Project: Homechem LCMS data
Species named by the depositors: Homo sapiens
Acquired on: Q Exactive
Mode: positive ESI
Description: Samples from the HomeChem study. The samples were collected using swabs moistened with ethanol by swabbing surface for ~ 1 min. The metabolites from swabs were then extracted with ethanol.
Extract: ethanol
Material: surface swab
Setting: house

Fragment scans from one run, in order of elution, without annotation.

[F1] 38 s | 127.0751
#,mz,INTENSITY
1,79.0543,125
2,81.0336,111
3,81.0699,462
4,83.0492,196
5,85.0284,537
6,85.0509,119
7,85.0648,96
8,99.0442,16
9,99.0803,129
10,109.0282,66
11,109.0647,198
12,127.0728,1000

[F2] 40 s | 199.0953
#,mz,INTENSITY
1,79.0542,60
2,85.0648,74
3,87.0439,49
4,93.0700,275
5,95.0491,625
6,97.0648,205
7,99.0440,312
8,99.0804,89
9,107.0855,166
10,109.0647,282
11,111.0805,393
12,113.0595,84
13,117.0695,66
14,121.0647,195
15,123.0435,70
16,125.0959,45
17,127.0747,54
18,135.0803,566
19,139.0751,811
20,140.0464,292
21,141.0543,81
22,153.0909,356
23,154.0975,48
24,155.0703,84
25,163.0751,325
26,181.0494,39
27,181.0857,826
28,199.0945,1000

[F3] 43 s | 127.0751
#,mz,INTENSITY
1,79.0543,80
2,81.0336,64
3,81.0699,348
4,83.0492,117
5,84.9596,10
6,85.0284,139
7,85.0509,126
8,85.0648,99
9,97.0647,10
10,99.0439,33
11,99.0803,159
12,109.0283,69
13,109.0647,257
14,109.1011,8
15,127.0726,1000

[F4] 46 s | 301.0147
#,mz,INTENSITY
1,107.0604,27
2,108.0680,35
3,185.0818,163
4,186.0898,474
5,204.0322,141
6,221.0586,1000

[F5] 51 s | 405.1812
#,mz,INTENSITY
1,162.1756,37
2,173.8390,35
3,189.1358,44
4,199.0635,472
5,217.0746,914
6,225.2726,41
7,227.0595,230
8,235.0845,117
9,245.0693,1000
10,263.0803,132
11,341.1634,94
12,359.1715,64

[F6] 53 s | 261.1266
#,mz,INTENSITY
1,84.0444,110
2,86.0964,241
3,102.0549,9
4,130.0494,42
5,132.1018,115
6,162.1116,12
7,170.1174,12
8,198.1117,47
9,230.2368,8
10,244.1183,30
11,261.1303,1000

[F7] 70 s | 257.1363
#,mz,INTENSITY
1,95.0492,46
2,97.0650,43
3,99.0439,50
4,109.0648,43
5,144.8255,37
6,151.0751,42
7,179.1719,39
8,196.1018,45
9,221.8645,39
10,239.1262,111
11,257.1357,1000

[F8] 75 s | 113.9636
#,mz,INTENSITY
1,90.9476,1000
2,108.9582,255
3,113.9636,294

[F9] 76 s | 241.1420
#,mz,INTENSITY
1,81.0703,53
2,83.0489,60
3,99.0438,139
4,123.0801,65
5,138.9748,46
6,163.1105,76
7,165.0914,57
8,177.0907,56
9,181.0847,146
10,200.2575,52
11,223.1327,77
12,241.1403,1000

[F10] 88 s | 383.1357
#,mz,INTENSITY
1,134.9476,39
2,220.0701,68
3,221.0777,117
4,295.1019,207
5,318.0941,45
6,323.1471,56
7,339.0931,86
8,383.1314,1000

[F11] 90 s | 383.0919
#,mz,INTENSITY
1,220.0697,112
2,221.0782,128
3,295.1024,491
4,339.0933,143
5,383.0922,1000

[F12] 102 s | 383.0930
#,mz,INTENSITY
1,136.1096,55
2,199.1301,58
3,209.9610,59
4,227.9088,61
5,263.7281,58
6,278.0572,58
7,383.0936,1000

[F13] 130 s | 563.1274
#,mz,INTENSITY
1,98.9752,127
2,116.9859,68
3,143.0017,86
4,158.9964,230
5,161.0119,101
6,170.9966,97
7,177.0063,162
8,185.0116,127
9,189.0075,145
10,201.0067,110
11,219.0172,399
12,237.0278,323
13,259.0483,100
14,280.0249,77
15,287.0433,95
16,295.0480,129
17,301.0592,77
18,309.0641,60
19,313.0592,193
20,325.0592,65
21,351.0609,107
22,385.0796,102
23,403.0901,338
24,427.0901,267
25,445.1013,89
26,517.1219,1000
27,535.1301,160
28,563.1254,121

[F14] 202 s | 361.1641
#,mz,INTENSITY
1,91.0541,116
2,93.0699,105
3,107.0489,229
4,121.0644,202
5,129.0696,179
6,137.0596,146
7,151.0751,165
8,153.0539,128
9,157.0644,216
10,161.0595,294
11,161.0962,121
12,163.0751,270
13,165.0907,115
14,167.0700,683
15,175.0753,100
16,177.0908,127
17,181.0856,1000
18,189.0906,697
19,197.0957,124
20,225.0911,194
21,253.0861,166
22,257.1168,264
23,283.0960,182
24,283.1324,140
25,285.1114,388
26,315.1217,164
27,317.1378,155
28,361.1617,515

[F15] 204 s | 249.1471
#,mz,INTENSITY
1,81.0700,70
2,93.0698,109
3,95.0491,77
4,99.0439,122
5,105.0698,89
6,107.0852,95
7,109.0647,103
8,119.0855,88
9,121.0646,128
10,123.0804,83
11,131.0853,92
12,133.1008,77
13,135.0802,103
14,145.1010,116
15,159.0803,72
16,161.0958,122
17,163.1118,104
18,171.1166,99
19,173.0954,83
20,175.0751,69
21,185.1320,74
22,189.0910,94
23,189.1270,158
24,191.1058,150
25,213.1267,75
26,231.1007,68
27,231.1371,162
28,249.1463,1000

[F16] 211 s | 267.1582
#,mz,INTENSITY
1,81.0698,79
2,93.0696,95
3,95.0490,116
4,95.0851,67
5,97.0646,102
6,99.0440,108
7,107.0852,100
8,109.0646,100
9,109.1007,63
10,119.0851,74
11,121.0643,58
12,121.1007,79
13,123.0800,79
14,125.0594,60
15,133.1008,59
16,135.0801,62
17,145.1007,65
18,147.1162,61
19,149.0954,81
20,161.0955,64
21,163.1114,69
22,181.1216,80
23,189.1264,71
24,191.1060,77
25,209.1169,212
26,231.1376,87
27,249.1474,174
28,267.1562,1000

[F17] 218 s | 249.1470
#,mz,INTENSITY
1,81.0699,101
2,91.0540,73
3,93.0696,102
4,95.0855,69
5,99.0440,75
6,99.0805,71
7,105.0698,138
8,107.0855,119
9,109.0647,103
10,119.0854,163
11,121.0644,86
12,121.1010,88
13,131.0854,140
14,133.1009,122
15,135.0800,128
16,143.0856,82
17,145.1010,133
18,147.1166,125
19,161.0962,84
20,163.1115,116
21,171.1168,118
22,173.0959,93
23,185.1315,67
24,189.1270,204
25,191.1063,123
26,213.1265,77
27,231.1376,154
28,249.1465,1000

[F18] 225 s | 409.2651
#,mz,INTENSITY
1,83.0491,392
2,85.0648,511
3,93.0696,788
4,95.0493,668
5,97.0647,407
6,99.0439,1000
7,105.0698,403
8,107.0855,810
9,109.0645,787
10,111.0803,539
11,119.0851,574
12,121.0645,375
13,121.1011,556
14,123.0800,990
15,125.0957,827
16,127.1114,492
17,135.0803,524
18,137.0958,458
19,149.0962,716
20,153.0904,450
21,161.0957,389
22,165.0903,430
23,167.0696,635
24,205.1224,392
25,335.1842,712
26,349.1958,989
27,391.2065,623
28,391.2477,604

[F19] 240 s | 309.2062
#,mz,INTENSITY
1,81.0699,108
2,93.0699,162
3,95.0491,90
4,95.0856,135
5,97.0648,117
6,99.0439,268
7,105.0696,89
8,107.0852,185
9,109.0648,184
10,109.1011,91
11,111.0802,113
12,119.0855,114
13,121.1010,183
14,123.0804,202
15,125.0958,147
16,127.1117,118
17,133.1009,130
18,135.0807,114
19,145.1003,95
20,151.1118,104
21,153.0908,87
22,163.1116,202
23,165.0907,98
24,205.1222,154
25,273.1857,200
26,291.1585,96
27,291.1952,401
28,309.2037,1000

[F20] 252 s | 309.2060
#,mz,INTENSITY
1,81.0700,131
2,93.0698,177
3,95.0489,84
4,95.0854,169
5,97.0647,90
6,99.0439,409
7,99.0803,179
8,105.0695,104
9,107.0854,154
10,109.0647,154
11,109.1010,116
12,111.0806,134
13,119.0857,105
14,121.1009,112
15,123.0803,223
16,125.0961,168
17,133.1006,104
18,135.0802,176
19,137.0958,85
20,145.1009,95
21,149.0959,133
22,151.1115,211
23,163.1112,114
24,175.1118,123
25,205.1225,147
26,273.1840,161
27,291.1939,348
28,309.2036,1000

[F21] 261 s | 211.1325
#,mz,INTENSITY
1,79.0543,189
2,81.0335,428
3,81.0700,426
4,83.0492,341
5,83.0858,317
6,85.0648,188
7,91.0540,214
8,93.0700,468
9,95.0491,390
10,95.0853,326
11,99.0439,919
12,105.0697,435
13,107.0853,742
14,109.0647,445
15,109.1008,202
16,111.0800,195
17,119.0854,346
18,123.0804,306
19,133.1009,467
20,135.0802,275
21,135.1161,281
22,147.1166,274
23,151.1116,221
24,153.0907,1000
25,175.1113,413
26,175.1479,302
27,193.1225,604
28,211.1309,503

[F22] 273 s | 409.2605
#,mz,INTENSITY
1,81.0700,243
2,83.0493,354
3,91.0542,191
4,93.0698,284
5,95.0488,200
6,95.0855,275
7,99.0439,381
8,99.0803,147
9,105.0697,150
10,107.0854,251
11,109.0650,316
12,109.1010,181
13,111.0803,170
14,119.0853,242
15,121.0645,237
16,121.1007,156
17,123.0802,262
18,125.0958,386
19,127.1114,237
20,135.0804,198
21,145.1008,171
22,147.1167,143
23,149.0957,200
24,151.1117,167
25,153.0906,179
26,161.0958,182
27,163.1113,149
28,409.2640,1000

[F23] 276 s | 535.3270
#,mz,INTENSITY
1,93.0699,13
2,95.0855,13
3,107.0856,15
4,125.0962,19
5,133.1013,13
6,151.0745,15
7,165.0890,15
8,191.1047,26
9,193.1201,24
10,249.1458,48
11,251.1251,32
12,277.1770,13
13,279.1563,15
14,291.1583,20
15,307.1902,16
16,309.1663,59
17,333.2036,27
18,335.1823,102
19,377.2314,13
20,393.2239,86
21,419.2398,319
22,433.2591,23
23,435.2733,18
24,459.2733,18
25,461.2505,36
26,477.2822,198
27,517.3141,41
28,535.3255,1000

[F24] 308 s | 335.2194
#,mz,INTENSITY
1,81.0699,106
2,85.0648,87
3,93.0698,123
4,95.0855,110
5,99.0439,50
6,105.0697,76
7,107.0854,124
8,109.0646,90
9,109.1013,76
10,111.0801,56
11,119.0853,96
12,121.0647,61
13,121.1010,82
14,123.0802,172
15,125.0959,289
16,133.1011,80
17,145.1010,53
18,147.1163,65
19,149.0961,80
20,151.1116,135
21,159.1168,81
22,179.1062,50
23,189.1268,66
24,199.1472,48
25,207.1372,109
26,299.1996,106
27,317.2116,151
28,335.2190,1000

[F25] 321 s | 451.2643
#,mz,INTENSITY
1,81.0697,35
2,83.0491,25
3,93.0695,22
4,95.0850,43
5,97.0643,28
6,101.0590,38
7,107.0848,36
8,109.1009,21
9,119.0852,24
10,121.1003,31
11,133.1004,24
12,151.1112,22
13,159.1156,27
14,211.0937,147
15,263.1616,1000
16,405.2211,34
17,451.2627,495

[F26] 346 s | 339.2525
#,mz,INTENSITY
1,79.0543,64
2,81.0697,206
3,93.0698,157
4,95.0852,209
5,97.0645,68
6,99.0804,97
7,105.0699,63
8,107.0853,170
9,109.1011,87
10,111.0806,95
11,119.0855,86
12,121.1011,108
13,123.0801,57
14,123.1171,56
15,125.0959,87
16,131.0851,56
17,133.1009,62
18,135.0803,81
19,145.1007,76
20,147.1159,60
21,149.0958,97
22,151.1115,70
23,159.1165,108
24,161.0957,67
25,275.2005,224
26,293.2141,55
27,321.2418,108
28,339.2503,1000

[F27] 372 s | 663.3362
#,mz,INTENSITY
1,87.0279,12
2,95.0853,22
3,125.0952,20
4,127.1109,17
5,130.0310,16
6,136.0842,18
7,197.0573,15
8,258.8464,16
9,339.7459,15
10,400.6530,17
11,481.8424,18
12,543.3861,202
13,640.4960,21
14,663.3346,1000

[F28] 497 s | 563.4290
#,mz,INTENSITY
1,263.1612,136
2,307.1875,1000
3,339.7752,21
4,563.4303,327

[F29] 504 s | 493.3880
#,mz,INTENSITY
1,79.0545,64
2,81.0700,276
3,83.0860,59
4,93.0699,71
5,95.0489,52
6,95.0854,77
7,97.0647,96
8,101.0596,110
9,105.0697,83
10,107.0856,172
11,109.1009,281
12,111.0806,52
13,119.0855,49
14,121.0647,77
15,121.1011,164
16,123.0804,66
17,125.0595,323
18,131.0856,122
19,135.1168,60
20,145.1009,108
21,149.0961,421
22,163.1118,213
23,167.1068,112
24,173.0970,49
25,181.1224,94
26,191.1068,253
27,209.1171,1000
28,493.3923,620

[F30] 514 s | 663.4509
#,mz,INTENSITY
1,327.0780,227
2,383.1403,465
3,439.2028,654
4,495.2648,1000
5,551.3276,395
6,607.3884,255

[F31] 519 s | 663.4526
#,mz,INTENSITY
1,251.0460,23
2,327.0775,276
3,383.1403,507
4,439.2027,708
5,495.2652,1000
6,551.3275,431
7,607.3901,289
8,663.4531,90

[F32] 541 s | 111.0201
#,mz,INTENSITY
1,88.0042,1000
2,97.0094,687
3,106.0147,36

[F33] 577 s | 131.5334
#,mz,INTENSITY
1,88.0043,1000
2,97.0095,811
3,100.0136,79
4,106.0151,64
5,115.9639,337
6,116.9720,89
7,121.9660,51
